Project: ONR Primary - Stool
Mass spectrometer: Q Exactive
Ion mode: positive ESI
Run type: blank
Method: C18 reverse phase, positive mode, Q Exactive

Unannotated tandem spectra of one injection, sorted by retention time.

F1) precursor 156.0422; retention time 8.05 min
mass | abundance
:--- | :---
156.0423 | 100
132.9753 | 7
131.9743 | 23
130.0632 | 8
115.9636 | 6
114.9649 | 7
113.9638 | 63
90.9477 | 10
86.8933 | 5
74.0966 | 21
73.9378 | 5
72.9375 | 48
67.0128 | 5

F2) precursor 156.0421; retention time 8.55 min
mass | abundance
:--- | :---
156.0419 | 100
154.1409 | 9
131.9746 | 12
115.9633 | 7
113.9635 | 56
90.9478 | 15
74.0968 | 12
72.9373 | 67

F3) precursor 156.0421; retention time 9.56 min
mass | abundance
:--- | :---
156.0422 | 100
131.9740 | 9
130.0631 | 6
114.9667 | 8
113.9639 | 41
74.0968 | 13
72.9375 | 41

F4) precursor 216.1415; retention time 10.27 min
mass | abundance
:--- | :---
216.1414 | 100
208.2660 | 5
176.1464 | 10
169.9504 | 6
151.9379 | 65
133.9283 | 20
92.9002 | 7
92.0527 | 25
88.0586 | 4
68.0276 | 4

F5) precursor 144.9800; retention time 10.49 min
mass | abundance
:--- | :---
144.9820 | 3
121.9662 | 100
120.9648 | 2
103.9556 | 14
62.9295 | 21

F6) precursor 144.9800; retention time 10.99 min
mass | abundance
:--- | :---
144.9826 | 3
121.9661 | 100
103.9556 | 14
62.9295 | 22
59.0225 | 2

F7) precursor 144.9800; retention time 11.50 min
mass | abundance
:--- | :---
121.9664 | 100
103.9555 | 10
62.9295 | 25
57.0121 | 4

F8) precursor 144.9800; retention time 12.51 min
mass | abundance
:--- | :---
140.8406 | 3
121.9662 | 100
120.9651 | 6
103.9558 | 11
101.1192 | 2
62.9295 | 18
54.9128 | 2

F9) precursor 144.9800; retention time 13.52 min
mass | abundance
:--- | :---
144.9822 | 3
140.9836 | 2
121.9662 | 100
120.9647 | 3
103.9555 | 14
88.0159 | 2
66.9247 | 2
62.9295 | 18

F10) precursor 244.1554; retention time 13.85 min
mass | abundance
:--- | :---
244.1582 | 100
187.0976 | 9
162.1027 | 10

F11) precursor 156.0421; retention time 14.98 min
mass | abundance
:--- | :---
156.0421 | 100
142.9671 | 8
136.8286 | 6
132.9761 | 6
132.9590 | 6
131.9743 | 34
115.9640 | 12
114.9663 | 12
113.9637 | 64
96.9678 | 6
90.9477 | 28
74.0968 | 13
72.9374 | 62
56.9185 | 5
54.0049 | 4

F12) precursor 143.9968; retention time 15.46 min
mass | abundance
:--- | :---
141.1535 | 2
134.0125 | 2
122.0192 | 54
120.9810 | 10
120.0235 | 10
116.0017 | 2
102.9702 | 24
102.9481 | 2
97.0075 | 7
91.8755 | 1
88.0978 | 1
85.0106 | 2
84.9598 | 100
78.9972 | 2
56.9652 | 2

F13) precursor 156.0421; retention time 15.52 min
mass | abundance
:--- | :---
156.0422 | 100
153.1071 | 5
131.9741 | 30
130.0628 | 7
115.9639 | 9
114.9655 | 7
113.9634 | 54
93.0222 | 5
90.9476 | 7
74.0966 | 8
73.9378 | 7
72.9375 | 45

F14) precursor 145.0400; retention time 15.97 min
mass | abundance
:--- | :---
122.0192 | 100
121.9662 | 2
104.0080 | 1
102.9700 | 1
97.0077 | 12
94.8574 | 1
84.9598 | 10
